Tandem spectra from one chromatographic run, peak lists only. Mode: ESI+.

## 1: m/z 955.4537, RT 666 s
337.022 (2), 393.085 (10), 469.116 (5), 525.176 (16), 526.185 (4), 581.241 (64), 582.247 (20), 583.249 (8), 637.305 (100), 638.305 (36), 639.313 (8), 951.593 (3), 952.604 (2)

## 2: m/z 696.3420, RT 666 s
147.119 (5), 260.990 (3), 337.022 (14), 393.085 (8), 394.087 (4), 469.116 (3), 525.178 (16), 526.183 (4), 581.240 (64), 582.244 (22), 583.246 (3), 637.303 (47), 638.308 (14), 639.308 (7), 659.286 (100), 660.285 (3), 663.758 (3), 677.294 (4)

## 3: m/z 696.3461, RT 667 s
148.118 (8), 191.144 (9), 234.103 (9), 299.262 (8), 393.086 (15), 395.983 (7), 417.979 (10), 433.130 (8), 467.155 (9), 525.181 (15), 526.165 (13), 536.503 (9), 581.243 (31), 582.247 (24), 637.306 (26), 637.469 (9), 638.316 (18), 659.284 (100)

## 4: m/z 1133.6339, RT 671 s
144.069 (5), 162.075 (30), 261.037 (28), 264.267 (34), 437.063 (5), 516.481 (5), 518.492 (51), 519.497 (26), 520.498 (7), 536.501 (100), 537.505 (34), 538.509 (8), 598.140 (29), 599.136 (10), 778.527 (7), 954.548 (15), 955.560 (7), 1133.633 (21)

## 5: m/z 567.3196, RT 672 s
82.065 (9), 84.047 (9), 95.090 (8), 99.013 (8), 144.066 (9), 162.076 (23), 163.075 (7), 261.031 (12), 264.269 (100), 265.271 (27), 266.274 (9), 296.249 (7), 310.312 (10), 377.065 (8), 500.482 (10), 518.494 (26), 519.494 (15), 536.506 (15)

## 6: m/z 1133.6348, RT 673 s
162.076 (32), 163.079 (7), 261.037 (25), 262.037 (6), 264.268 (24), 265.271 (6), 437.069 (5), 518.491 (61), 519.494 (27), 536.501 (100), 537.504 (45), 598.136 (28), 599.139 (9), 600.144 (6), 778.518 (8), 954.551 (17), 955.563 (9), 1133.634 (29)

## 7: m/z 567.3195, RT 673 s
107.084 (5), 123.121 (6), 144.065 (4), 145.046 (5), 158.970 (4), 162.079 (16), 163.080 (6), 247.239 (4), 261.036 (9), 264.267 (100), 265.272 (20), 266.274 (8), 278.247 (5), 282.862 (4), 500.479 (5), 518.490 (23), 519.497 (8), 536.504 (4)

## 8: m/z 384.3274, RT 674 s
99.050 (14), 124.109 (6), 144.021 (7), 145.056 (7), 151.071 (7), 159.123 (9), 181.984 (7), 184.914 (9), 203.051 (10), 208.096 (10), 251.077 (7), 269.047 (10), 278.050 (7), 314.312 (8), 364.321 (6), 366.312 (11), 382.334 (14), 384.328 (100)

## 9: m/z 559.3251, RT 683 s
96.042 (9), 98.985 (18), 108.089 (9), 162.073 (17), 163.068 (12), 198.215 (9), 204.058 (7), 225.048 (8), 256.263 (11), 261.037 (15), 264.265 (100), 265.270 (34), 267.287 (9), 280.270 (11), 282.287 (8), 484.499 (8), 502.498 (38), 503.495 (12)

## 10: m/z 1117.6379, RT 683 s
162.073 (22), 163.075 (9), 261.035 (35), 264.267 (19), 265.281 (7), 280.266 (12), 320.127 (7), 502.496 (24), 503.496 (14), 520.507 (100), 521.510 (33), 522.508 (8), 523.523 (6), 598.140 (21), 763.465 (7), 938.553 (6), 939.561 (5), 1117.628 (22)

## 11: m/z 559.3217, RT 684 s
86.961 (10), 98.987 (11), 145.053 (10), 162.074 (21), 203.053 (9), 261.059 (17), 264.268 (100), 265.274 (31), 273.152 (9), 280.258 (10), 281.259 (10), 282.855 (10), 373.102 (8), 502.497 (28), 503.505 (8), 512.221 (8), 520.499 (9), 521.501 (8)

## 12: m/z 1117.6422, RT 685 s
86.035 (10), 107.085 (11), 109.032 (10), 162.075 (40), 162.104 (13), 261.036 (33), 264.264 (14), 265.271 (10), 437.069 (10), 491.240 (10), 500.483 (20), 502.495 (31), 503.489 (11), 520.507 (100), 521.512 (33), 598.134 (37), 716.985 (11), 938.566 (25)

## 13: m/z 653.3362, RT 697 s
153.096 (10), 161.037 (13), 168.895 (10), 191.168 (9), 228.091 (10), 241.063 (10), 257.045 (9), 334.076 (10), 337.191 (21), 351.804 (10), 353.858 (10), 394.932 (12), 397.270 (9), 405.732 (10), 424.750 (14), 447.154 (15), 597.260 (22), 653.334 (100)

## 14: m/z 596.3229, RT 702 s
96.044 (17), 98.062 (10), 126.055 (31), 137.005 (11), 138.054 (100), 139.057 (12), 140.071 (10), 144.067 (26), 168.065 (31), 186.075 (37), 204.087 (24), 261.039 (10), 262.250 (15), 280.259 (22), 298.273 (16), 534.502 (12), 552.496 (63), 553.498 (22)

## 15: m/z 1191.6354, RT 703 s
126.058 (3), 138.053 (15), 168.068 (6), 186.075 (5), 204.086 (17), 205.086 (3), 261.043 (3), 262.257 (4), 280.260 (7), 298.268 (5), 534.484 (6), 552.288 (3), 552.499 (100), 553.500 (49), 554.503 (16), 555.662 (4), 640.151 (3), 813.433 (4)

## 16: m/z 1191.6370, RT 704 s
84.045 (4), 109.036 (4), 111.120 (4), 138.056 (5), 144.066 (8), 204.085 (24), 261.036 (4), 298.267 (5), 299.284 (5), 314.295 (3), 552.498 (100), 553.500 (38), 554.500 (6), 555.510 (4), 556.637 (4), 640.149 (4), 812.538 (4), 988.584 (4)

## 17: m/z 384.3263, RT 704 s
109.034 (13), 122.058 (7), 133.050 (8), 136.127 (10), 139.040 (8), 140.064 (11), 148.038 (9), 161.138 (10), 198.039 (8), 213.019 (7), 215.014 (7), 216.193 (8), 224.916 (7), 279.000 (9), 320.790 (8), 344.337 (7), 382.336 (10), 384.328 (100)

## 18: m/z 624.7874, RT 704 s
331.949 (2), 351.957 (2), 393.969 (4), 413.974 (3), 455.986 (4), 475.993 (3), 477.988 (6), 540.006 (14), 541.011 (3), 558.015 (6), 622.028 (100), 623.032 (23)

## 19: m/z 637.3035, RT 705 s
90.976 (4), 117.068 (4), 147.115 (11), 154.971 (4), 161.138 (4), 189.163 (5), 260.991 (12), 307.109 (5), 337.031 (7), 338.017 (4), 393.083 (22), 394.087 (6), 419.244 (5), 449.143 (8), 469.111 (4), 525.178 (6), 581.245 (14), 637.305 (100)

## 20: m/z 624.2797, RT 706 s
331.953 (3), 351.961 (3), 393.971 (5), 413.977 (3), 455.988 (4), 475.993 (3), 477.987 (6), 540.005 (13), 541.005 (2), 558.017 (4), 622.029 (100)

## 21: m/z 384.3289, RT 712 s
99.064 (13), 113.078 (7), 115.961 (7), 129.028 (9), 132.027 (7), 132.046 (7), 146.102 (8), 158.980 (8), 162.986 (8), 185.090 (7), 235.877 (7), 236.167 (6), 258.871 (6), 264.074 (6), 333.782 (6), 352.169 (6), 366.299 (7), 384.328 (100)

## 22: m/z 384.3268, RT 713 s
129.030 (5), 130.039 (8), 132.042 (6), 146.044 (7), 147.036 (10), 148.034 (7), 156.970 (12), 164.928 (6), 166.980 (5), 179.008 (6), 204.891 (6), 208.993 (6), 254.926 (6), 304.856 (6), 330.979 (6), 364.329 (6), 382.337 (8), 384.327 (100)

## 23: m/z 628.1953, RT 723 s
149.043 (15), 150.048 (14), 223.064 (64), 225.043 (45), 266.997 (20), 281.051 (22), 282.051 (23), 285.012 (35), 299.061 (54), 300.059 (17), 341.017 (14), 355.071 (100), 356.070 (23), 357.064 (15), 358.066 (15), 359.029 (33), 360.026 (15), 371.102 (25)

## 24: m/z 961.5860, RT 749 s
123.079 (3), 203.102 (3), 262.219 (4), 318.248 (3), 335.253 (3), 337.276 (6), 483.003 (4), 603.759 (3), 622.820 (4), 681.359 (12), 681.407 (3), 683.350 (7), 684.384 (5), 736.830 (3), 800.531 (3), 950.367 (3), 958.992 (3), 961.584 (100)

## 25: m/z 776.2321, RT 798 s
207.032 (14), 223.062 (32), 225.041 (16), 266.999 (22), 281.053 (44), 282.053 (22), 285.012 (29), 297.079 (18), 299.059 (58), 300.059 (19), 341.016 (29), 342.012 (14), 355.067 (100), 356.072 (33), 357.069 (20), 359.026 (36), 371.103 (25), 429.091 (28)

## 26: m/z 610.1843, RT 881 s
147.063 (26), 148.071 (26), 149.045 (35), 150.052 (26), 167.058 (33), 221.084 (54), 239.094 (39), 266.996 (21), 267.998 (31), 281.052 (31), 283.051 (19), 285.008 (31), 286.011 (23), 299.063 (33), 355.068 (100), 356.071 (25), 357.070 (21), 418.990 (24)

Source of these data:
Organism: Solanum tuberosum
Mass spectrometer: maXis Impact
Preparation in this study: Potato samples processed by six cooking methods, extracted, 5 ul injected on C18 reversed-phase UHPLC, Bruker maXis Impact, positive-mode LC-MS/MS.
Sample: treatment: Baked; method: C18 reversed-phase, positive polarity, maXis Impact; flesh color: Red; strain: Mountain Rose; material: potato tuber
Dataset: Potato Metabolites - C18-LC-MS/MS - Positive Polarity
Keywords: Potato metabolites
